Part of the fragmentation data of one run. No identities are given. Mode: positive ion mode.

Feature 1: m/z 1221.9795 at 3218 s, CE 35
Mass: 634.2709 643.1550 666.0060 678.2699 754.2579 765.7300 766.4141 778.0563 779.2464 798.1276 878.0643 879.0773 890.3615 978.0850 979.0094 990.0698 991.0115 1006.2301 1071.2092 1089.9774 1091.1555 1208.0624
abundance: 2 3 4 6 2 5 3 11 4 2 26 5 22 29 13 51 10 3 2 100 9 4

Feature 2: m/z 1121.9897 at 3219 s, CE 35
Mass: 349.2084 433.2825 666.0258 666.9514 765.8418 778.2397 790.2874 805.5302 877.9186 879.1372 890.1877 891.1407 989.9304 990.9263 1086.0461 1103.8931
abundance: 3 4 5 3 3 2 3 2 11 11 33 5 100 9 4 2

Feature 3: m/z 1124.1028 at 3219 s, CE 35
Mass: 879.4594 992.4014 1077.7437
abundance: 14 100 11

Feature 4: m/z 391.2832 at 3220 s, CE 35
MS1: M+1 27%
Mass: 140.9930 148.8780 150.0054 166.9705 167.9126 174.9256 197.0007 223.1886 278.8004 279.8330 304.1307 321.3603 329.0735 346.2285 351.3361 356.3566 360.6934 374.4082 375.3713
abundance: 6 81 28 35 11 5 4 10 34 100 7 16 19 5 34 7 4 15 25

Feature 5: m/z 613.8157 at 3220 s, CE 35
Mass: 340.7537 558.4821 568.2119 578.1936 597.2016
abundance: 27 22 62 94 100

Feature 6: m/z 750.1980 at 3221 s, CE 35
Mass: 220.0340 674.4094 703.8422 727.7230 732.2063 732.8492
abundance: 50 24 46 100 70 28

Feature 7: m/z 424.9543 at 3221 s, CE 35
Mass: 137.1249 188.8953 208.9258 222.7791 235.1040 239.1564 247.0563 265.2925 266.9276 275.1007 283.1143 322.8559 325.1004 331.2242 333.8160 352.2654 364.2660 365.3453 367.9276 374.9524 379.1786 379.9694 380.9804 382.8712 384.1495 386.8976 393.0951 395.4007 407.2495 409.3733 417.1991
abundance: 6 15 23 7 6 12 10 9 13 15 9 11 5 12 7 4 11 14 15 14 5 4 5 39 10 11 9 7 100 21 28

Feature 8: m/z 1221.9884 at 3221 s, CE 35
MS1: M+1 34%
Mass: 431.0544 454.9166 555.1127 647.1048 666.2316 667.4055 693.0316 745.9070 766.0294 778.1767 866.9575 878.0350 879.1528 891.1504 957.7358 978.1396 980.3258 989.9805 991.1216 1070.1702 1090.0298 1091.1077 1092.8020 1108.1379
abundance: 12 4 5 16 9 7 8 16 20 2 2 35 7 10 12 13 7 78 19 3 100 38 5 10

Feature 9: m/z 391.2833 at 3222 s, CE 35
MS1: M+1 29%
Mass: 121.0897 125.0877 130.0509 148.9714 150.0301 150.9557 166.8169 168.0820 179.1918 183.0223 197.0709 207.2545 211.2144 233.2294 260.2361 261.2346 264.7815 278.0253 279.1695 280.1144 289.7430 305.2793 325.2064 329.2565 343.1205 349.1146 357.0767 360.1763 363.8911 372.1219 374.3433 375.2168 378.0912
abundance: 2 11 6 100 63 4 35 20 5 4 6 5 14 3 5 38 3 3 66 48 3 3 3 14 30 14 40 14 9 13 41 21 5

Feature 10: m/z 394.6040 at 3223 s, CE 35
Mass: 117.0199 146.9212 149.0078 155.0741 159.0982 179.0360 191.1003 204.8220 223.0827 267.2862 286.9877 292.0875 292.9974 306.8001 313.1540 315.1169 321.1205 331.3481 337.3211 338.8259 341.2242 345.2917 351.1242 353.0265 358.2801 359.3516 363.3539 376.0301 377.4301 379.3367
abundance: 4 10 32 10 8 8 7 13 19 29 16 14 20 3 20 18 5 5 3 36 20 6 29 14 48 17 14 35 100 13

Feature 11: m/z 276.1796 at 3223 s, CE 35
Mass: 112.9208 126.8999 171.0469 197.2203 231.2714 232.2339 235.2715 257.9562 258.9164
abundance: 43 42 9 11 22 47 6 100 77

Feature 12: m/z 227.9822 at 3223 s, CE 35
Mass: 95.0337 125.0818 130.9880 181.9933 186.8146 197.0933 204.8834 207.1485 209.1344 210.1276 211.1508
abundance: 3 2 2 4 100 7 5 11 6 13 9

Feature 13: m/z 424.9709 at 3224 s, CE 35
Mass: 153.1732 203.9660 212.0071 233.1584 239.0031 251.0379 318.0395 319.0751 323.2743 387.9875 400.4264 406.3987 407.3454
abundance: 5 27 10 19 22 37 11 5 21 21 8 18 100

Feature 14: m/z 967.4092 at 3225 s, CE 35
Mass: 840.7779 883.8659 919.0674 925.8453 939.4899 949.6025
abundance: 100 83 50 83 29 51

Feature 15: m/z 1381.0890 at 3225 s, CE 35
Mass: 462.9137 645.0477 700.9303 791.6029 823.9794 1316.8203
abundance: 14 100 14 68 10 30

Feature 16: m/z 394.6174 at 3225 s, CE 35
Mass: 132.9118 139.1150 215.1487 237.1757 271.0179 278.1729 291.8139 304.1414 320.1719 338.8504 358.9554 369.7326 376.1875 376.9588
abundance: 7 16 15 38 12 9 29 16 20 35 93 34 100 100

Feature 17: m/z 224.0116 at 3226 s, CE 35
Mass: 177.9637 180.9852 182.8697 204.8797 207.0165 215.0006
abundance: 3 3 100 3 31 3

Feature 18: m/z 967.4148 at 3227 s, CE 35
Mass: 722.9677 924.7555 931.8660 949.8376
abundance: 30 25 57 100

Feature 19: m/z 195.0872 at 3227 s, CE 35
Mass: 132.9662 134.9856 137.9207 138.9682 148.8512 151.1660 152.9990 153.8957 162.8757 165.0217 177.0771
abundance: 2 2 100 4 4 2 7 6 3 4 14

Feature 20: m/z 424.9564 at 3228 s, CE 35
Mass: 193.1209 195.1446 248.2441 249.1624 257.2321 261.8136 277.1758 285.1628 292.3309 309.2778 311.3396 327.0566 329.3570 331.0109 336.7078 339.3919 343.2217 354.9852 361.1483 365.1283 366.1136 368.9408 384.3499 389.1276 392.7634 397.9716 402.9318 406.2697 407.3312 416.1721 417.2240
abundance: 8 5 3 5 16 3 5 5 4 3 5 12 3 3 9 2 5 6 6 2 3 4 2 17 13 7 8 25 100 4 12

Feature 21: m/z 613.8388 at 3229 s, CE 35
Mass: 470.0592 503.4706 552.1198 577.1806 593.2438 594.8122 604.8047
abundance: 36 20 13 80 100 16 93

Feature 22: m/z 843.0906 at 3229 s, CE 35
Mass: 790.1566 807.6373 812.5274 822.0445 824.4479 825.1465 825.9354
abundance: 100 24 98 44 28 46 13

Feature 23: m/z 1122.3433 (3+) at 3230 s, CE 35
Mass: 778.3176 878.0734 889.8612 891.3900 990.0298 991.0084 1815.3313 1868.0697 1886.3245 1895.5314 1900.8741 1918.7462 1925.8694 1931.5211 1933.4203 1934.3370 1935.2340 1941.8782 1946.0284 1948.0988 1956.4451 1959.3849 1962.6744 1970.2224 1974.6815 1975.4862 1979.1669 1980.1068 1982.2509 1984.2069 1985.5812 1987.7170 1989.6949 1993.5707 1995.3890 1998.9299
abundance: 2 4 4 4 15 4 6 4 3 4 4 3 2 4 7 37 2 22 5 3 2 3 3 10 15 2 7 97 6 4 3 8 20 6 100 45

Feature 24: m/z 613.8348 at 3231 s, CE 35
Mass: 323.1633 415.1747 419.2975 463.9989 507.2203 548.5901 575.4136 578.2557 595.1346 596.4129 597.0699
abundance: 79 21 38 16 42 100 44 55 73 46 29

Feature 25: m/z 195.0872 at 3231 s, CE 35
Mass: 88.8980 133.1007 138.0435 152.9662 153.9043 177.1434
abundance: 3 3 100 3 4 9

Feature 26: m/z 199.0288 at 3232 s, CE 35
Mass: 69.0021 80.9055 82.0373 82.9163 86.9478 93.0858 94.8985 96.9944 107.0654 110.9390 114.1471 125.0727 128.1165 135.0562 139.0853 142.0884 156.1872 157.9446 163.1269 180.0504 181.0206 181.9365
abundance: 12 9 3 17 2 12 17 16 10 10 6 4 8 8 5 3 7 100 7 2 23 2

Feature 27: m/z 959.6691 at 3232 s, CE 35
Mass: 751.2238 891.0602 926.4256 928.5284
abundance: 50 95 100 97

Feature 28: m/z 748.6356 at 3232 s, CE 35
Mass: 490.7289 618.0637 648.6903 738.8210
abundance: 33 14 51 100

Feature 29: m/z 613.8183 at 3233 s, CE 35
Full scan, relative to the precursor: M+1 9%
Mass: 577.9083 596.1351
abundance: 100 85

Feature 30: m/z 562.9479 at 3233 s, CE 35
Mass: 372.9532 441.1829 455.2565 462.9749 544.1686 545.1928 547.3898 554.1583
abundance: 94 33 7 65 45 100 25 63

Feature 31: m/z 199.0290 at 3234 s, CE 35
Mass: 66.8895 82.8724 84.8908 86.0053 91.0662 93.0479 97.0393 100.0774 106.9790 109.1466 110.9885 114.1152 121.0865 125.1316 127.9626 135.1257 137.0744 138.0789 152.8453 157.9838 163.0885 171.1873 171.9270 179.1273 181.0582
abundance: 3 33 11 6 2 10 21 6 4 2 10 6 9 4 8 6 2 11 4 100 17 7 10 2 53

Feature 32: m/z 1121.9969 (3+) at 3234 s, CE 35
Mass: 778.2519 790.2805 878.0297 890.0302 990.0779 991.3647 1006.5651 1745.7649 1782.6078 1831.7401 1859.3127 1883.3121 1901.6483 1903.1425 1917.7352 1920.1068 1926.5466 1938.3253 1948.3557 1950.7125 1954.1783 1955.8895 1959.8396 1962.1288 1967.6910 1968.7318 1970.9841 1974.7711 1980.1794 1983.4576 1987.8678 1992.0002 1993.3772 1994.4650 1995.7999 1998.6986
abundance: 8 4 9 21 48 7 4 14 7 10 4 29 4 17 7 24 4 27 4 14 46 4 45 15 7 4 100 14 6 47 5 15 17 13 6 5

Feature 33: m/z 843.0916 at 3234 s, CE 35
Mass: 765.6155 792.4401 806.1535
abundance: 40 100 53

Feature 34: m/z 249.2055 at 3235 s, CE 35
Mass: 100.8506 114.8787 116.8850 172.9724 175.0302 202.9629 220.8779 231.0401
abundance: 5 25 5 100 6 3 2 12

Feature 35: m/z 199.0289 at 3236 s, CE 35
Mass: 68.9861 71.0306 71.9241 80.9959 81.9567 82.8795 84.8967 92.8824 94.9415 96.8770 99.9790 106.9587 110.9469 114.0612 120.9723 123.0704 124.0834 125.1346 128.0985 135.1160 139.0120 141.1254 145.0964 156.8364 157.9776 162.9691 169.0638 171.1262 181.1205 186.9879
abundance: 6 2 3 6 3 10 3 4 4 25 4 6 15 8 16 5 3 5 2 10 8 4 3 5 100 9 2 2 35 4

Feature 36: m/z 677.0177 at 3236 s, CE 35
Mass: 659.6595
abundance: 100

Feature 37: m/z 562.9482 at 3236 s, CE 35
Mass: 317.2364 328.3052 362.2713 489.1409 496.0852 532.5295 544.8157
abundance: 41 31 93 52 64 51 100

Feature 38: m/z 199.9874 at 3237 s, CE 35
Mass: 67.0305 81.9768 96.9498 114.9694 158.8433 176.8692 181.9493 183.1404
abundance: 3 3 3 2 100 4 9 2

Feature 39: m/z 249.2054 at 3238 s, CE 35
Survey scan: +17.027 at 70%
Mass: 114.9760 152.8838 172.8189 222.2828 230.8634
abundance: 22 3 100 10 7

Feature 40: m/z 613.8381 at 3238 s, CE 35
Mass: 212.0884 339.1488 413.1042 451.2791 517.5021 527.2003 565.4055 566.9184 568.1246 569.9505 571.1273 579.0230 583.4200 586.9975 595.1462 596.1931
abundance: 46 11 10 11 83 19 63 48 20 10 18 40 100 35 80 65

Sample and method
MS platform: LTQ-FT (Thermo Fisher Scientific)
Sample: blank injection
Study: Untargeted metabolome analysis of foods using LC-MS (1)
